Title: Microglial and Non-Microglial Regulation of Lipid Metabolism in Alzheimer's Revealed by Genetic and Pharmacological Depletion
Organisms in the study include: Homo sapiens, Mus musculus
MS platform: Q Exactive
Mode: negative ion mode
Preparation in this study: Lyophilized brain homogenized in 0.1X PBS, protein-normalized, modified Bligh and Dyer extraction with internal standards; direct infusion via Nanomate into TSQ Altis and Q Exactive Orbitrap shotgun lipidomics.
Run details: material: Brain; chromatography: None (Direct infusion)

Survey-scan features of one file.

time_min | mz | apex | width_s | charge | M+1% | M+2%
0.47 | 578.441 | 1.4e5 | 23 | - | - | -
0.47 | 791.032 | 1.1e5 | 22 | - | - | -
0.47 | 892.577 | 1.0e5 | 18 | - | - | -
0.47 | 920.608 | 7.1e4 | 19 | - | - | -
0.47 | 781.109 | 6.5e4 | 12 | - | - | -
0.48 | 865.649 | 2.5e5 | 20 | - | - | -
0.48 | 882.526 | 9.8e4 | 18 | - | - | -
0.48 | 724.517 | 7.4e4 | 30 | - | - | -
0.49 | 687.476 | 7.4e5 | 24 | - | - | -
0.49 | 659.535 | 1.9e5 | 20 | - | - | -
0.49 | 824.494 | 1.8e5 | 18 | - | - | -
0.49 | 848.492 | 1.8e5 | 18 | - | - | -
0.49 | 736.389 | 1.6e5 | 17 | - | - | -
0.49 | 779.558 | 1.3e5 | 24 | 1 | 46 | -
0.49 | 778.474 | 1.2e5 | 17 | - | - | -
0.49 | 863.634 | 1.0e5 | 17 | - | - | -
0.49 | 830.542 | 9.9e4 | 18 | - | - | -
0.49 | 657.519 | 9.4e4 | 18 | - | - | -
0.49 | 754.571 | 9.0e4 | 18 | - | - | -
0.49 | 779.574 | 8.9e4 | 22 | - | - | -
0.49 | 784.482 | 7.3e4 | 13 | - | - | -
0.49 | 832.514 | 7.2e4 | 8 | - | - | -
0.49 | 767.395 | 7.1e4 | 15 | - | - | -
0.49 | 842.622 | 6.9e4 | 19 | - | - | -
0.49 | 826.930 | 6.6e4 | 6 | - | - | -
0.50 | 852.500 | 3.3e5 | 17 | 1 | 45 | 55
0.50 | 524.275 | 2.2e5 | 19 | - | - | -
0.50 | 744.431 | 2.1e5 | 17 | - | - | -
0.50 | 825.574 | 1.6e5 | 20 | - | - | -
0.50 | 798.554 | 1.4e5 | 11 | - | - | -
0.50 | 837.532 | 1.3e5 | 18 | - | - | -
0.50 | 893.485 | 1.3e5 | 14 | 1 | 50 | -
0.50 | 869.561 | 1.2e5 | 18 | - | - | -
0.50 | 768.388 | 1.2e5 | 10 | - | - | -
0.50 | 777.561 | 1.2e5 | 24 | - | - | -
0.50 | 763.548 | 1.0e5 | 18 | - | - | -
0.50 | 902.597 | 8.0e4 | 19 | - | - | -
0.50 | 870.553 | 7.8e4 | 19 | - | - | -
0.50 | 820.461 | 7.4e4 | 5 | - | - | -
0.50 | 943.503 | 6.9e4 | 5 | - | - | -
0.50 | 737.532 | 6.7e4 | 4 | - | - | -
0.50 | 836.468 | 6.5e4 | 4 | - | - | -
0.50 | 758.484 | 1.2e5 | 17 | - | - | -
0.50 | 789.521 | 7.9e4 | 19 | - | - | -
0.50 | 894.572 | 6.8e4 | 14 | - | - | -
0.51 | 790.534 | 1.6e6 | 20 | - | - | -
0.51 | 826.511 | 8.4e5 | 23 | 1 | 62 | 29
0.51 | 770.523 | 8.2e5 | 22 | - | - | -
0.51 | 746.509 | 5.1e5 | 20 | - | - | -
0.51 | 750.540 | 4.3e5 | 20 | 1 | 49 | -
0.51 | 762.503 | 4.1e5 | 24 | 1 | 57 | -
0.51 | 786.521 | 2.6e5 | 12 | - | - | -
0.51 | 806.586 | 2.4e5 | 19 | - | - | -
0.51 | 841.529 | 2.2e5 | 24 | - | - | -
0.51 | 538.480 | 2.1e5 | 19 | - | - | -
0.51 | 826.486 | 2.0e5 | 18 | 1 | 54 | 57
0.51 | 792.968 | 1.7e5 | 24 | - | - | -
0.51 | 780.527 | 1.7e5 | 17 | - | - | -
0.51 | 808.499 | 1.3e5 | 19 | 1 | 73 | -
0.51 | 849.496 | 1.1e5 | 12 | - | - | -
0.51 | 837.637 | 1.1e5 | 18 | - | - | -
0.51 | 847.558 | 9.2e4 | 20 | - | - | -
0.51 | 880.532 | 8.5e4 | 18 | - | - | -
0.51 | 731.979 | 7.7e4 | 24 | - | - | -
0.51 | 683.590 | 7.4e4 | 23 | - | - | -
0.51 | 744.410 | 7.3e4 | 10 | - | - | -
0.51 | 688.991 | 7.3e4 | 7 | - | - | -
0.52 | 834.524 | 3.9e6 | 24 | 1 | 52 | -
0.52 | 678.431 | 2.9e6 | 24 | 1 | 39 | 9
0.52 | 708.433 | 2.1e6 | 24 | 1 | 41 | 30
0.52 | 795.546 | 2.1e6 | 24 | 1 | 51 | 27
0.52 | 686.472 | 1.9e6 | 20 | - | - | -
0.52 | 722.449 | 1.3e6 | 18 | 1 | 39 | 28
0.52 | 769.530 | 1.3e6 | 24 | - | - | -
0.52 | 765.564 | 1.2e6 | 24 | 1 | 45 | 24
0.52 | 766.534 | 9.6e5 | 24 | 1 | 43 | -
0.52 | 774.540 | 7.6e5 | 24 | - | - | -
0.52 | 802.511 | 6.8e5 | 19 | 1 | 50 | 33
0.52 | 816.527 | 6.3e5 | 24 | 1 | 46 | 26
0.52 | 844.558 | 5.3e5 | 24 | - | - | -
0.52 | 836.614 | 4.3e5 | 22 | - | - | -
0.52 | 789.543 | 4.3e5 | 24 | - | - | -
0.52 | 878.598 | 3.6e5 | 18 | - | - | -
0.52 | 824.569 | 3.2e5 | 18 | - | - | -
0.52 | 810.517 | 3.1e5 | 20 | 1 | 58 | -
0.52 | 891.638 | 3.1e5 | 20 | - | - | -
0.52 | 838.555 | 2.6e5 | 23 | - | - | -
0.52 | 849.637 | 2.5e5 | 18 | 1 | 48 | 30
0.52 | 798.480 | 2.5e5 | 18 | 1 | 52 | 24
0.52 | 868.558 | 2.4e5 | 18 | - | - | -
0.52 | 726.540 | 2.4e5 | 19 | 1 | 40 | -
0.52 | 772.524 | 2.3e5 | 18 | 1 | 53 | -
0.52 | 782.485 | 2.3e5 | 19 | 1 | 51 | -
0.52 | 700.524 | 2.1e5 | 19 | 1 | 41 | -
0.52 | 907.632 | 2.1e5 | 18 | - | - | -
0.52 | 736.501 | 2.0e5 | 23 | - | - | -
0.52 | 892.482 | 1.9e5 | 17 | - | - | -
0.52 | 535.461 | 1.8e5 | 18 | 1 | 45 | 32
0.52 | 764.533 | 1.8e5 | 18 | - | - | -
0.52 | 688.479 | 1.7e5 | 20 | - | - | -
0.52 | 830.518 | 1.6e5 | 17 | 1 | 48 | -
0.52 | 720.954 | 1.6e5 | 35 | - | - | -
0.52 | 766.934 | 1.5e5 | 34 | - | - | -
0.52 | 784.500 | 1.5e5 | 18 | 1 | 55 | -
0.52 | 681.470 | 1.5e5 | 17 | - | - | -
0.52 | 760.509 | 1.4e5 | 18 | - | - | -
0.52 | 657.125 | 1.4e5 | 20 | - | - | -
0.52 | 762.517 | 1.4e5 | 18 | - | - | -
0.52 | 766.392 | 1.3e5 | 18 | - | - | -
0.52 | 816.571 | 1.3e5 | 18 | - | - | -
0.52 | 755.074 | 1.3e5 | 29 | - | - | -
0.52 | 843.545 | 1.2e5 | 18 | - | - | -
0.52 | 738.503 | 1.2e5 | 19 | - | - | -
0.52 | 631.503 | 1.2e5 | 13 | - | - | -
0.52 | 796.962 | 1.1e5 | 17 | - | - | -
0.52 | 729.559 | 1.1e5 | 18 | - | - | -
0.52 | 800.496 | 1.1e5 | 18 | - | - | -
0.52 | 544.314 | 1.1e5 | 18 | - | - | -
0.52 | 774.480 | 1.0e5 | 18 | - | - | -
0.52 | 793.595 | 9.8e4 | 20 | - | - | -
0.52 | 756.587 | 8.9e4 | 18 | - | - | -
0.52 | 825.498 | 8.6e4 | 17 | - | - | -
0.52 | 804.469 | 8.6e4 | 16 | - | - | -
0.52 | 776.553 | 8.5e4 | 13 | - | - | -
0.52 | 855.500 | 8.3e4 | 18 | - | - | -
0.52 | 669.988 | 8.2e4 | 17 | - | - | -
0.52 | 757.071 | 8.2e4 | 24 | - | - | -
0.52 | 806.565 | 6.7e4 | 5 | - | - | -
0.53 | 904.614 | 2.3e5 | 20 | 1 | 53 | -
0.53 | 539.474 | 1.5e5 | 23 | - | - | -
0.53 | 788.518 | 1.4e5 | 18 | - | - | -
0.53 | 627.376 | 9.7e4 | 13 | - | - | -
0.53 | 717.523 | 8.0e4 | 18 | - | - | -
0.53 | 887.606 | 7.6e4 | 14 | - | - | -
0.53 | 808.583 | 6.6e4 | 11 | - | - | -
0.53 | 609.148 | 6.6e4 | 17 | - | - | -
0.53 | 740.998 | 6.2e4 | 5 | - | - | -
0.54 | 792.542 | 2.1e5 | 23 | - | - | -
0.54 | 757.010 | 1.7e5 | 35 | - | - | -
0.54 | 863.608 | 1.3e5 | 24 | - | - | -
0.54 | 684.003 | 1.1e5 | 20 | - | - | -
0.54 | 793.529 | 6.8e4 | 9 | - | - | -
0.54 | 743.998 | 6.3e4 | 5 | - | - | -
0.55 | 500.959 | 2.0e5 | 17 | - | - | -
0.55 | 832.603 | 1.4e5 | 24 | - | - | -
0.55 | 706.939 | 7.7e4 | 19 | - | - | -
0.56 | 781.531 | 8.2e4 | 17 | - | - | -
0.57 | 619.010 | 1.4e5 | 32 | - | - | -
0.57 | 762.940 | 8.3e4 | 18 | - | - | -
0.57 | 740.065 | 6.9e4 | 20 | - | - | -
0.57 | 836.632 | 1.8e5 | 17 | - | - | -
0.57 | 812.513 | 9.1e4 | 23 | - | - | -
0.58 | 789.035 | 1.5e5 | 20 | - | - | -
0.58 | 752.496 | 1.3e5 | 17 | - | - | -
0.58 | 745.554 | 9.5e4 | 20 | - | - | -
0.58 | 682.473 | 6.9e4 | 5 | - | - | -
0.58 | 761.513 | 6.0e4 | 3 | - | - | -
0.59 | 739.062 | 2.4e5 | 35 | - | - | -
0.59 | 734.970 | 2.0e5 | 35 | - | - | -
0.59 | 753.077 | 1.6e5 | 35 | - | - | -
0.59 | 799.057 | 8.0e4 | 24 | - | - | -
0.59 | 828.926 | 7.3e4 | 13 | - | - | -
0.59 | 774.026 | 6.9e4 | 3 | - | - | -
0.59 | 710.037 | 6.6e4 | 30 | - | - | -
0.59 | 764.998 | 6.6e4 | 19 | - | - | -
0.60 | 661.058 | 3.5e5 | 35 | - | - | -
0.60 | 820.558 | 3.0e5 | 24 | 1 | 64 | -
0.60 | 797.561 | 3.0e5 | 23 | - | - | -
0.60 | 728.556 | 2.4e5 | 22 | - | - | -
0.60 | 775.020 | 1.9e5 | 35 | 1 | 34 | 64
0.60 | 842.543 | 1.7e5 | 20 | - | - | -
0.60 | 794.965 | 1.6e5 | 29 | - | - | -
0.60 | 787.524 | 1.5e5 | 12 | - | - | -
0.60 | 839.558 | 1.4e5 | 24 | - | - | -
0.60 | 886.603 | 1.4e5 | 18 | - | - | -
0.60 | 822.996 | 1.4e5 | 24 | - | - | -
0.60 | 810.978 | 1.0e5 | 24 | - | - | -
0.61 | 651.036 | 3.6e5 | 32 | - | - | -
0.61 | 847.639 | 2.8e5 | 24 | - | - | -
0.61 | 759.007 | 2.6e5 | 35 | - | - | -
0.61 | 723.049 | 2.2e5 | 24 | - | - | -
0.61 | 666.987 | 2.1e5 | 24 | - | - | -
0.61 | 742.535 | 1.8e5 | 20 | - | - | -
0.61 | 716.519 | 1.5e5 | 24 | - | - | -
0.61 | 752.918 | 1.3e5 | 18 | - | - | -
0.61 | 842.522 | 1.2e5 | 17 | 1 | 50 | -
0.61 | 820.999 | 1.2e5 | 29 | - | - | -
0.61 | 794.562 | 1.2e5 | 18 | 1 | 41 | -
0.61 | 743.056 | 1.1e5 | 24 | - | - | -
0.61 | 812.532 | 1.1e5 | 17 | - | - | -
0.61 | 700.016 | 1.1e5 | 24 | - | - | -
0.61 | 763.564 | 9.1e4 | 21 | - | - | -
0.61 | 747.992 | 8.0e4 | 35 | - | - | -
0.61 | 602.516 | 7.3e4 | 7 | - | - | -
0.61 | 680.070 | 7.0e4 | 11 | - | - | -
0.61 | 817.066 | 6.8e4 | 18 | - | - | -
0.61 | 661.531 | 6.8e4 | 15 | - | - | -
0.61 | 858.618 | 6.4e4 | 6 | - | - | -
0.64 | 660.538 | 1.0e5 | 18 | - | - | -
0.64 | 563.107 | 6.9e4 | 12 | - | - | -
